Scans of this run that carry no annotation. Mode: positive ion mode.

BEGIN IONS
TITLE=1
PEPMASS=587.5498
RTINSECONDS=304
587.548 999
326.875 92
430.058 92
585.357 85
437.207 75
585.841 72
177.129 70
299.278 70
82.074 66
545.246 66
299.135 64
203.050 59
400.764 59
420.245 59
441.223 59
573.458 57
348.911 55
549.328 55
555.374 55
301.112 53
571.448 53
295.097 50
479.259 50
569.376 50
235.201 48
573.512 48
329.132 46
543.269 46
END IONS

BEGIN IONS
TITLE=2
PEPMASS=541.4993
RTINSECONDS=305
541.504 999
523.491 186
379.319 79
311.295 77
509.342 77
525.338 77
331.306 70
287.082 68
289.228 68
503.407 68
507.322 68
383.182 66
117.035 63
215.179 63
421.143 63
192.939 61
312.760 61
414.920 61
507.294 61
372.278 59
501.311 59
238.998 55
365.140 55
147.104 53
370.946 53
194.164 52
425.383 52
492.126 52
END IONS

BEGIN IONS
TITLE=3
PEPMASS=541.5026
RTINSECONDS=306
541.499 999
507.303 119
505.296 117
337.170 114
260.210 112
189.123 109
163.909 107
520.416 107
287.235 99
350.295 96
539.327 96
359.233 94
503.274 91
275.227 81
146.946 79
289.218 79
371.187 79
502.398 79
236.921 76
324.167 76
399.235 76
414.200 76
303.243 74
508.727 74
272.205 71
437.098 71
502.255 71
502.907 71
END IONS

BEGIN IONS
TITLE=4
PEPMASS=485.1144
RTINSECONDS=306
485.118 999
153.131 384
189.167 329
232.957 317
311.292 292
393.110 256
331.224 244
253.077 238
299.256 219
165.161 213
155.145 201
431.361 201
223.101 195
300.865 189
483.303 189
181.155 177
469.344 177
126.121 171
149.133 171
471.351 165
139.146 158
219.089 152
428.357 152
465.292 152
260.139 146
263.234 146
385.230 140
429.337 140
END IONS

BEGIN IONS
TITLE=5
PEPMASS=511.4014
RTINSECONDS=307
509.382 999
494.403 196
491.363 141
508.373 138
163.148 129
315.232 129
339.254 120
462.241 108
493.397 97
294.243 88
331.303 88
323.283 85
384.175 85
137.128 83
495.370 83
213.183 78
495.443 78
161.019 76
179.141 76
347.255 76
490.368 76
173.007 74
195.975 74
358.776 74
363.261 74
227.212 72
243.130 72
292.199 72
END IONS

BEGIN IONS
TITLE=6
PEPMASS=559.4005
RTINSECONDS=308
557.373 999
521.307 309
556.368 222
521.441 206
433.164 190
541.163 179
263.119 174
445.164 174
277.102 168
495.349 168
110.107 163
392.302 157
449.333 157
557.299 157
299.076 147
319.222 147
456.356 147
525.344 147
247.249 136
415.348 136
290.176 130
523.270 130
532.277 130
441.333 125
416.348 109
443.390 109
225.880 103
503.418 103
END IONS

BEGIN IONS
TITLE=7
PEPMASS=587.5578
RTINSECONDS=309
587.553 999
470.384 247
561.316 116
551.337 95
111.122 90
165.022 90
497.316 90
400.255 88
233.116 85
399.310 85
506.295 83
551.469 83
553.200 83
552.348 81
267.810 78
486.921 78
526.406 78
127.076 76
158.961 76
353.111 76
399.176 76
554.374 74
555.448 74
377.144 71
503.308 69
533.157 69
553.360 69
571.405 69
END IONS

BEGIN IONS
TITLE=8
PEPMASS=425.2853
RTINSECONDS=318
425.289 999
381.327 159
182.088 101
205.051 95
331.247 95
163.109 92
382.733 92
423.209 89
377.342 86
152.118 82
387.317 82
81.031 79
139.029 79
359.330 79
387.251 79
366.804 73
177.161 70
187.110 70
320.260 70
361.295 70
405.317 52
END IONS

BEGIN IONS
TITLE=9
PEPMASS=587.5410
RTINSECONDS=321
587.549 999
429.338 70
585.411 68
207.099 63
337.285 62
527.231 62
455.118 60
255.082 55
306.182 55
336.215 55
489.326 54
310.933 52
337.160 52
508.244 52
304.075 47
473.321 47
109.083 44
269.077 44
383.046 44
445.327 44
453.288 44
251.217 42
258.164 42
450.224 42
555.334 42
225.040 41
282.105 41
287.235 41
END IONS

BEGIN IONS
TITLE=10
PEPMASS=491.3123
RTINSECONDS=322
491.313 999
269.152 332
489.355 252
475.380 214
375.277 180
211.074 173
97.102 166
322.239 162
471.369 156
363.272 149
209.153 142
350.978 142
268.137 138
212.076 128
197.074 124
457.366 124
270.301 121
377.343 121
145.101 118
228.180 118
477.389 118
117.055 114
211.128 114
316.109 114
319.262 114
471.420 114
90.982 111
218.091 111
END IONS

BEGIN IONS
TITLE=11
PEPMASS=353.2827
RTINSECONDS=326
331.307 999
155.038 386
99.062 364
351.252 359
113.081 348
77.008 282
170.993 276
313.288 276
179.141 226
332.305 204
333.185 204
145.105 199
117.074 193
132.091 193
167.176 193
174.961 177
285.259 177
83.018 166
125.095 166
331.112 166
101.043 160
311.274 160
115.059 149
151.005 149
153.159 149
207.160 149
239.208 143
182.160 132
END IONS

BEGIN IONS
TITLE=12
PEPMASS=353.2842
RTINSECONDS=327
353.281 999
331.303 479
313.298 106
147.083 105
101.042 59
75.028 52
351.255 50
145.106 47
332.302 47
332.326 47
97.104 46
77.006 44
111.116 43
331.925 43
315.297 42
336.238 42
174.994 41
79.023 39
144.087 39
131.092 38
331.184 38
165.131 37
167.992 37
287.013 34
349.193 34
333.176 33
145.017 32
154.107 32
END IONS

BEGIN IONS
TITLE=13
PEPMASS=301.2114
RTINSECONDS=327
301.213 999
258.245 201
259.257 51
281.252 49
257.236 47
215.869 33
223.050 33
240.238 32
126.101 31
END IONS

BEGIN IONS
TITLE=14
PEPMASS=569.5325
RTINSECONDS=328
569.531 999
327.339 171
566.580 143
531.438 115
311.317 95
549.379 92
567.403 87
407.302 85
549.449 83
552.533 83
283.263 80
310.329 66
282.275 64
301.225 64
267.270 60
312.324 60
512.233 58
567.312 58
291.159 55
355.184 55
269.214 54
412.192 54
129.094 52
469.252 52
189.006 51
292.244 51
325.248 51
551.535 51
END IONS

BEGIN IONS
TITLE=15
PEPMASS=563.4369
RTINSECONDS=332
563.431 999
339.252 562
340.252 122
561.415 103
283.184 78
310.309 61
282.279 37
327.340 31
281.296 24
309.326 21
248.167 20
387.271 19
312.318 16
311.312 15
451.729 15
169.103 14
292.878 14
180.039 14
483.267 12
209.009 12
515.316 11
END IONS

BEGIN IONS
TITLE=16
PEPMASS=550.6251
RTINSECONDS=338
550.626 999
517.322 174
207.223 129
534.474 122
303.265 97
295.223 95
286.820 93
263.118 88
331.266 88
251.204 86
304.235 86
416.320 86
135.116 84
168.110 84
517.451 84
101.059 79
136.051 79
386.927 79
505.316 79
485.430 77
435.373 75
515.362 72
279.298 70
513.414 63
189.928 61
277.210 61
207.070 59
488.389 56
END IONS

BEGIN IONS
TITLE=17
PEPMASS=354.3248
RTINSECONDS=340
331.302 999
354.324 261
313.292 191
117.071 160
332.309 158
295.331 100
131.097 95
193.159 83
349.311 83
148.086 73
118.984 70
294.264 68
350.327 68
77.003 66
95.015 66
149.096 66
99.063 64
249.260 62
267.244 62
297.282 60
114.080 58
129.068 58
222.948 54
247.208 54
263.151 52
113.079 50
235.206 48
75.028 46
END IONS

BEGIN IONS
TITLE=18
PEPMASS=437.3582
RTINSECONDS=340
437.356 999
417.336 203
316.806 155
417.368 149
435.313 140
418.278 121
403.352 118
423.379 115
366.668 112
111.123 109
405.370 106
251.169 103
121.102 94
434.997 91
351.264 88
414.197 88
435.364 88
418.973 85
399.235 76
407.724 70
402.275 67
163.151 64
252.034 61
385.336 58
277.144 52
END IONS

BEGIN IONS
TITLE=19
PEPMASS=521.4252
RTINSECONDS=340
503.410 999
519.411 412
504.408 327
485.396 290
265.220 271
223.169 255
99.044 250
518.388 236
279.231 220
179.142 210
467.395 202
502.400 197
505.417 194
392.359 165
501.394 157
483.329 154
276.206 151
263.204 149
405.291 149
487.397 149
161.133 144
330.261 141
292.886 138
457.416 138
486.398 133
213.765 130
273.133 125
323.206 122
END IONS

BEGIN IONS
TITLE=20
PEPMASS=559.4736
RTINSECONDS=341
557.459 999
495.337 233
163.146 226
277.222 188
541.461 175
153.089 158
257.121 142
221.229 136
283.176 136
151.145 133
373.791 120
95.077 113
236.179 113
525.493 113
285.147 110
307.254 110
462.406 110
245.151 107
498.306 107
519.344 107
133.101 103
158.995 103
339.138 103
137.094 100
280.242 100
308.272 100
477.399 100
185.009 97
END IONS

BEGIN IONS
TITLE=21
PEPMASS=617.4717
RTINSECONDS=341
617.473 999
615.461 749
540.005 80
614.442 33
339.255 32
335.215 30
477.994 29
615.588 28
337.233 26
281.249 23
520.001 21
572.357 20
290.927 19
299.258 19
340.249 17
508.701 17
152.151 16
516.404 16
END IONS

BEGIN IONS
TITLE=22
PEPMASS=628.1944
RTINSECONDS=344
355.069 999
371.098 857
372.104 602
223.068 455
299.065 315
266.997 292
207.031 229
285.008 215
356.072 212
445.116 173
373.081 166
357.063 159
297.079 152
429.077 152
281.052 135
343.016 117
135.080 114
224.062 114
391.218 114
341.014 112
577.143 112
225.041 98
226.071 98
430.087 98
431.085 91
123.151 89
625.530 89
183.137 86
END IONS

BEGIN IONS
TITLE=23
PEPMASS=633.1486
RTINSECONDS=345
633.151 999
631.459 177
615.458 94
373.101 80
335.223 75
371.103 72
299.071 70
357.077 68
225.063 61
631.410 55
331.101 49
616.467 46
372.104 43
374.096 41
356.063 40
227.042 39
166.181 38
355.067 37
431.364 37
615.389 35
457.405 35
570.375 34
575.557 34
320.238 32
355.181 31
355.097 30
209.024 30
330.157 29
END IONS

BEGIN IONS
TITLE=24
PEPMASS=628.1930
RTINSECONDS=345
371.100 999
355.068 615
331.101 446
356.071 418
343.105 406
223.064 382
372.105 339
357.070 266
373.109 223
299.059 199
615.455 197
297.079 178
224.064 166
625.435 147
281.052 130
625.411 130
332.105 128
207.033 121
446.129 114
342.018 112
149.130 109
330.166 109
445.113 107
238.107 104
626.395 102
161.119 97
171.015 97
209.026 90
END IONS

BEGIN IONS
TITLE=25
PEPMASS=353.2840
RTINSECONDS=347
331.303 999
313.295 409
247.211 354
231.083 291
332.917 291
319.268 260
77.008 252
151.068 252
123.036 212
351.176 205
351.210 205
278.282 189
279.104 189
333.308 189
81.075 181
263.160 165
349.316 165
351.350 157
291.157 126
END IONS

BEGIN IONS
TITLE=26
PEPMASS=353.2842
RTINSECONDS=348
353.285 999
331.297 129
77.008 76
335.190 63
117.075 60
329.294 60
307.111 58
326.086 56
310.143 55
114.083 53
113.079 46
339.237 43
131.085 41
230.140 41
236.003 41
351.254 40
351.149 35
295.307 28
247.221 26
295.255 26
END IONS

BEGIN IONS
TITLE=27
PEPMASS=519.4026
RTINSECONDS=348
239.161 999
519.403 618
303.229 144
517.388 113
240.166 107
377.263 49
237.148 36
321.243 28
378.285 23
503.419 23
238.146 22
304.232 22
END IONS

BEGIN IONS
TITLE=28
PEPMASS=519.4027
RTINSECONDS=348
239.162 999
519.402 905
303.229 133
240.166 129
517.383 64
237.145 34
321.236 30
304.231 21
503.404 21
END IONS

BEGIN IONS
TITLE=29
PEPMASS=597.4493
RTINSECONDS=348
597.449 999
595.436 929
577.484 533
559.474 301
279.232 234
391.360 184
578.485 153
435.349 145
594.481 143
405.372 130
560.482 100
579.496 97
417.332 96
203.126 89
561.485 78
139.113 75
406.387 73
281.245 69
541.457 67
169.126 62
595.378 61
179.144 60
265.215 58
375.365 55
436.357 50
245.224 47
580.499 45
111.114 45
END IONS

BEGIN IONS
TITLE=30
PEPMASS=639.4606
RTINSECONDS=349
639.454 999
359.214 277
637.506 217
637.434 200
637.324 139
636.500 122
361.234 113
140.071 102
429.027 86
275.898 77
283.264 73
453.349 73
122.034 67
501.122 67
521.918 67
556.352 67
263.048 64
455.292 64
295.142 62
138.006 60
408.074 58
518.320 58
627.610 58
605.348 55
619.381 55
303.063 53
174.088 51
327.219 51
END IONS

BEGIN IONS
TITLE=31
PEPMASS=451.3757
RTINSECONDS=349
451.376 999
184.954 75
449.287 73
443.156 51
417.370 48
133.981 44
251.096 43
287.286 42
433.417 42
109.102 40
177.162 40
207.057 40
283.117 40
443.986 40
313.353 39
405.369 39
415.352 39
427.204 39
436.436 36
449.351 35
119.949 34
282.930 34
449.176 32
140.061 31
405.236 31
427.852 30
391.114 29
381.194 25
END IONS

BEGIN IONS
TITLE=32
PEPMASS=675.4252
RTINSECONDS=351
639.461 999
640.457 466
637.440 131
673.342 121
641.470 107
363.162 102
361.227 99
389.122 99
631.397 99
393.165 96
621.462 96
157.089 94
324.265 94
407.724 94
99.085 86
285.124 86
510.354 86
613.363 86
409.978 83
473.178 83
344.704 80
559.470 80
600.356 80
615.408 80
672.361 80
225.036 78
415.328 78
531.461 78
END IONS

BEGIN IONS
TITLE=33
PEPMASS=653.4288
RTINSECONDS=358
391.199 999
393.197 348
392.204 289
653.434 226
373.193 207
619.428 175
299.255 99
620.433 99
375.195 92
270.074 73
651.483 73
373.162 71
176.121 66
342.056 66
389.191 66
371.178 65
241.988 63
552.248 63
191.023 60
489.218 60
621.432 60
401.026 58
239.056 57
395.194 57
405.368 57
611.399 57
394.189 55
261.040 53
END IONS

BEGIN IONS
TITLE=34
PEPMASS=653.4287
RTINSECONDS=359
391.195 999
373.185 647
393.196 462
392.205 406
371.170 162
375.193 134
233.046 114
389.181 114
394.199 114
299.255 106
374.192 104
215.060 97
380.985 97
651.499 97
513.980 88
591.401 88
282.251 84
624.740 84
552.463 82
650.451 82
627.422 78
170.791 76
551.304 76
208.908 73
343.145 73
492.878 73
580.497 73
277.076 71
END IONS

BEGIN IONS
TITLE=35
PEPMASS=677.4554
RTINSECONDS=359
641.475 999
361.230 415
642.472 376
639.450 135
641.396 123
643.476 107
507.341 94
362.240 87
359.213 78
675.433 78
103.053 75
357.180 60
530.978 60
623.486 60
322.315 56
359.148 56
547.428 56
254.817 54
524.309 54
362.207 53
634.269 53
80.950 51
307.171 51
338.252 51
639.382 51
675.545 51
584.480 49
337.106 48
END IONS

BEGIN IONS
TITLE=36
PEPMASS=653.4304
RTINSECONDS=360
391.200 999
373.188 462
393.195 378
653.434 348
374.187 297
169.013 207
389.180 195
579.500 171
392.205 159
332.117 144
559.482 144
387.169 123
509.367 120
599.463 120
503.311 117
608.358 114
622.455 114
199.022 111
266.906 111
317.263 108
609.373 108
618.436 108
255.090 102
338.162 102
375.180 102
485.397 102
485.434 102
311.102 99
END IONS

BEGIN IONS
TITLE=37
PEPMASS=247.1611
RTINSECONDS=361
124.086 999
125.091 160
148.088 142
129.947 89
219.885 80
124.063 76
80.948 71
163.097 71
194.868 58
166.114 38
END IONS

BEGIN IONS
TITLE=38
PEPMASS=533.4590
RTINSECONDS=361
282.278 999
281.294 460
299.308 206
533.462 176
531.394 114
80.948 108
208.894 108
365.788 106
329.179 103
531.425 100
113.063 97
184.888 97
494.799 92
201.865 89
498.430 89
144.990 87
251.238 87
259.200 84
403.350 84
427.843 84
135.008 81
136.931 79
454.972 76
480.055 76
531.474 76
253.988 73
377.902 73
497.348 73
END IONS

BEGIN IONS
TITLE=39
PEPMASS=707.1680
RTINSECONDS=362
707.169 999
445.118 75
356.076 43
694.488 40
300.089 37
167.054 35
583.408 35
226.042 34
394.147 33
371.100 32
451.089 32
589.549 31
355.078 31
704.247 31
281.051 29
375.103 28
667.481 28
697.601 26
506.442 26
342.166 25
321.136 24
429.012 24
471.257 24
207.023 23
223.058 23
238.966 23
285.027 23
589.364 23
END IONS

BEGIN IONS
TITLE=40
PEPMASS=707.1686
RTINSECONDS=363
707.169 999
356.065 47
372.111 34
223.064 29
225.060 28
355.067 22
357.074 22
371.102 21
374.095 21
373.097 20
167.056 20
285.008 20
447.120 19
343.006 16
379.127 15
431.087 15
429.102 13
445.116 13
659.992 13
705.277 13
316.198 13
680.564 13
537.338 13
619.481 12
446.102 12
133.103 11
270.994 11
282.054 11
END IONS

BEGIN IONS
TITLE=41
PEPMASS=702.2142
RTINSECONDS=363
371.098 999
355.071 782
223.065 644
356.068 415
297.082 299
281.050 275
446.121 227
299.064 225
372.103 210
663.450 190
341.019 184
266.992 182
226.043 165
300.064 165
445.122 155
225.044 151
664.462 151
357.068 147
224.064 145
429.099 140
373.092 136
430.088 136
149.042 126
557.861 109
218.922 101
269.997 101
360.026 101
641.475 101
END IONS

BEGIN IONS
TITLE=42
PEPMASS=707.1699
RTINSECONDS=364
707.171 999
373.100 51
372.101 46
355.081 33
224.066 28
356.070 27
447.112 24
430.090 23
357.066 23
223.063 22
80.948 21
225.066 16
705.419 15
360.078 14
644.445 14
448.124 13
663.273 13
90.981 13
359.025 13
705.477 13
482.967 13
446.129 12
447.725 12
587.091 12
268.990 12
644.040 12
374.098 11
445.119 11
END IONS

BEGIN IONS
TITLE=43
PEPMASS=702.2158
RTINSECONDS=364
223.065 999
355.068 940
445.118 471
429.089 407
371.105 347
299.061 323
372.101 320
374.096 304
356.066 280
359.029 256
373.097 213
281.054 207
663.450 175
357.063 170
664.463 164
432.086 156
267.003 151
447.117 137
167.053 127
560.516 127
224.063 124
282.046 124
641.464 121
430.094 116
285.010 113
446.120 113
361.017 110
665.527 110
END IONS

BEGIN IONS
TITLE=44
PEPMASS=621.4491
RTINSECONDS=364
619.493 999
540.007 268
339.250 244
558.025 104
475.995 82
477.988 64
541.014 59
455.979 58
373.961 55
267.940 55
340.247 51
371.974 47
279.231 38
395.964 36
618.499 36
224.026 36
289.950 35
287.941 32
433.492 31
232.920 30
266.926 29
617.969 29
204.972 28
350.949 28
603.562 28
286.828 27
337.208 27
317.207 26
END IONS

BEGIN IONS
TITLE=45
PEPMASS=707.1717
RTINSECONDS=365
707.172 999
299.065 57
357.075 47
223.058 38
355.068 34
372.099 33
371.099 30
262.052 29
399.245 29
431.080 27
343.019 26
361.023 24
623.260 24
247.170 23
516.651 23
214.099 22
362.035 22
521.013 22
114.068 21
267.000 21
339.830 21
462.299 21
107.967 20
224.072 20
345.210 20
441.863 20
575.457 20
703.301 20
END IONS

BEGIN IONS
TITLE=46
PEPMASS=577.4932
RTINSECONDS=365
559.475 999
577.488 420
575.464 371
575.504 270
542.467 211
574.455 205
279.227 190
293.243 187
449.360 187
562.512 187
209.158 153
279.200 147
291.233 147
557.631 144
281.244 138
197.134 135
514.483 132
443.388 123
574.509 120
173.115 116
311.263 116
478.451 116
321.297 113
444.392 113
522.449 113
530.462 110
419.364 107
259.949 104
END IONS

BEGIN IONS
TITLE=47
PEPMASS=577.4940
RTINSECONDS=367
559.474 999
541.467 525
574.496 403
575.413 394
449.371 343
575.484 340
543.471 307
557.477 285
560.483 237
419.386 215
371.322 211
190.903 199
261.216 199
405.362 189
574.392 189
477.410 186
119.067 163
561.472 160
179.146 157
279.236 141
391.371 138
433.362 138
233.225 135
139.151 128
403.341 125
246.932 122
266.218 122
523.530 122
END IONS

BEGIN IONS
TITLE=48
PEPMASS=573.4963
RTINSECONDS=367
573.498 999
559.468 244
419.384 103
144.093 85
557.463 85
217.073 81
560.505 81
140.970 79
247.156 79
319.242 75
370.738 74
321.233 72
460.377 72
541.418 68
413.355 66
571.246 66
145.102 64
277.007 64
530.974 64
82.944 62
452.234 62
350.733 58
385.188 58
435.355 58
123.123 56
147.114 56
541.376 56
162.905 54
END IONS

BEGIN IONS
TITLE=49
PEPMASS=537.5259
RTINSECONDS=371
282.279 999
281.295 390
299.304 384
283.280 194
300.309 86
311.312 20
369.302 20
END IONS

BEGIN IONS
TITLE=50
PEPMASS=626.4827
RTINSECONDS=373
623.029 999
624.033 278
623.465 176
122.936 107
624.476 93
141.058 91
309.289 77
568.691 77
371.108 69
290.927 67
315.200 63
452.824 63
622.973 59
430.993 57
624.397 55
183.141 53
343.220 53
503.663 53
508.696 53
624.531 53
189.059 51
284.810 49
290.009 49
341.205 49
344.223 49
595.431 49
162.907 47
541.334 47
END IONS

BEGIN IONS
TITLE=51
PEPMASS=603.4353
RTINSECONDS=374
603.438 999
601.491 561
324.205 186
600.462 151
292.862 135
160.043 129
80.949 126
441.338 120
513.392 117
164.982 110
425.255 104
601.341 101
561.064 98
370.797 91
461.224 91
469.019 91
167.070 88
299.092 85
375.033 82
196.868 79
522.649 79
182.980 76
567.409 76
533.741 72
465.229 69
562.133 69
601.824 69
345.993 66
END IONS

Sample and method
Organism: Homo sapiens
MS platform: maXis
Preparation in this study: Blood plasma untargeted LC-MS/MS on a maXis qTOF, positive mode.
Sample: clinical group: before antibiotics; time: 240 min after dosing; method: LC-MS/MS positive mode maXis; material: blood plasma; treatment: probe drugs (omeprazole, dextromethorphan, caffeine, midazolam)
Dataset: INN - Drug Metabolism Blood
MassIVE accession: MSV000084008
